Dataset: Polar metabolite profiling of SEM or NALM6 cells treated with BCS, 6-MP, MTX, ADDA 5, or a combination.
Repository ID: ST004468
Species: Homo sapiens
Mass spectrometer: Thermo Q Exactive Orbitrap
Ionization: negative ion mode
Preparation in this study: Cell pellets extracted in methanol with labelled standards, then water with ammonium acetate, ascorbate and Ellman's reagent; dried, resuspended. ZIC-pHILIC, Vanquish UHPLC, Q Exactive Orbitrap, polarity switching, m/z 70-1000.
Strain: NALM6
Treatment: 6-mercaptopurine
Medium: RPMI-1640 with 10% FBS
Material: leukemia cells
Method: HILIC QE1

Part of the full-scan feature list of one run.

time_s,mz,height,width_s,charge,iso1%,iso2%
208,257.956,2.4e6,7,-,-,-
208,258.012,2.2e6,9,-,-,-
208,228.008,2.0e6,11,-,-,-
208,226.010,2.0e6,8,-,-,-
208,286.972,1.4e6,6,-,-,-
209,274.001,1.3e6,10,-,-,-
211,91.728,2.0e6,10,-,-,-
212,261.663,1.9e6,38,-,-,-
213,153.992,4.8e6,16,-,-,-
213,233.977,4.1e6,6,-,-,-
213,258.092,3.9e6,13,-,-,-
213,205.974,3.6e6,11,-,-,-
213,243.985,2.4e6,5,-,-,-
213,229.999,1.7e6,8,-,-,-
213,394.752,1.6e6,6,-,-,-
213,305.979,1.5e6,8,-,-,-
213,263.972,1.5e6,13,-,-,-
214,135.986,6.0e6,13,-,-,-
214,162.002,5.6e6,17,-,-,-
214,134.007,4.9e6,6,-,-,-
214,258.095,3.6e6,7,-,-,-
214,120.999,3.6e6,6,-,-,-
214,164.018,3.1e6,6,-,-,-
214,153.067,2.9e6,6,-,-,-
214,212.018,2.4e6,6,-,-,-
214,185.965,2.2e6,6,-,-,-
214,243.991,1.9e6,6,-,-,-
214,84.975,1.9e6,13,-,-,-
214,220.974,1.9e6,5,-,-,-
214,258.021,1.8e6,8,-,-,-
214,261.990,1.7e6,8,-,-,-
214,302.015,9.9e5,8,-,-,-
216,175.010,6.7e6,17,-,-,-
216,189.992,6.2e6,17,-,-,-
216,212.984,6.1e6,6,-,-,-
216,398.957,5.8e6,3,-,-,-
216,822.912,5.5e6,6,-,-,-
216,170.010,5.3e6,8,-,-,-
216,170.958,4.5e6,6,-,-,-
216,277.944,4.0e6,4,-,-,-
216,87.997,3.7e6,6,-,-,-
216,208.974,3.6e6,17,-,-,-
216,321.985,3.4e6,5,-,-,-
216,123.986,3.2e6,6,-,-,-
216,218.990,2.7e6,6,-,-,-
216,167.994,2.5e6,6,-,-,-
216,340.954,2.5e6,5,-,-,-
216,262.984,2.5e6,3,-,-,-
216,169.996,2.4e6,6,-,-,-
216,200.013,2.3e6,8,-,-,-
216,395.180,2.3e6,6,-,-,-
216,87.995,1.9e6,6,-,-,-
216,138.968,1.8e6,6,-,-,-
216,366.971,1.4e6,4,-,-,-
217,154.985,6.8e6,38,-,-,-
217,201.021,4.8e6,8,-,-,-
217,258.008,4.7e6,9,-,-,-
217,197.481,4.5e6,17,-,-,-
217,234.970,4.3e6,9,-,-,-
217,177.979,4.1e6,6,-,-,-
217,236.969,4.0e6,4,-,-,-
217,243.985,3.5e6,4,-,-,-
217,247.978,3.5e6,5,-,-,-
217,232.986,3.3e6,10,-,-,-
217,229.016,3.2e6,6,-,-,-
217,226.009,2.4e6,5,-,-,-
217,202.987,2.2e6,6,-,-,-
219,92.998,2.2e6,21,-,-,-
222,365.975,2.8e6,5,-,-,-
222,153.989,2.9e6,5,-,-,-
222,257.952,2.9e6,15,-,-,-
222,241.974,2.1e6,6,-,-,-
222,237.977,2.0e6,12,-,-,-
222,429.936,2.0e6,3,-,-,-
222,178.987,1.8e6,8,-,-,-
222,310.977,1.7e6,11,-,-,-
222,380.987,1.3e6,5,-,-,-
222,244.008,1.1e6,4,-,-,-
224,260.969,5.4e6,5,-,-,-
224,822.911,4.7e6,6,-,-,-
224,98.743,4.2e6,16,-,-,-
224,226.010,2.9e6,21,-,-,-
224,98.991,2.5e6,21,-,-,-
224,91.728,2.1e6,8,-,-,-
224,258.016,2.0e6,10,-,-,-
225,206.990,5.7e6,35,-,-,-
225,139.985,4.7e6,8,-,-,-
225,126.986,3.3e6,21,-,-,-
225,164.018,3.1e6,14,-,-,-
225,105.022,2.9e6,5,-,-,-
225,151.994,2.6e6,10,-,-,-
225,111.986,2.5e6,8,-,-,-
225,353.975,2.4e6,14,-,-,-
225,198.986,2.0e6,5,-,-,-
225,263.972,1.9e6,13,-,-,-
225,309.993,1.2e6,11,-,-,-
225,426.954,1.0e6,4,-,-,-
226,261.671,2.4e6,37,-,-,-
227,258.004,5.9e6,8,-,-,-
227,177.979,4.8e6,13,-,-,-
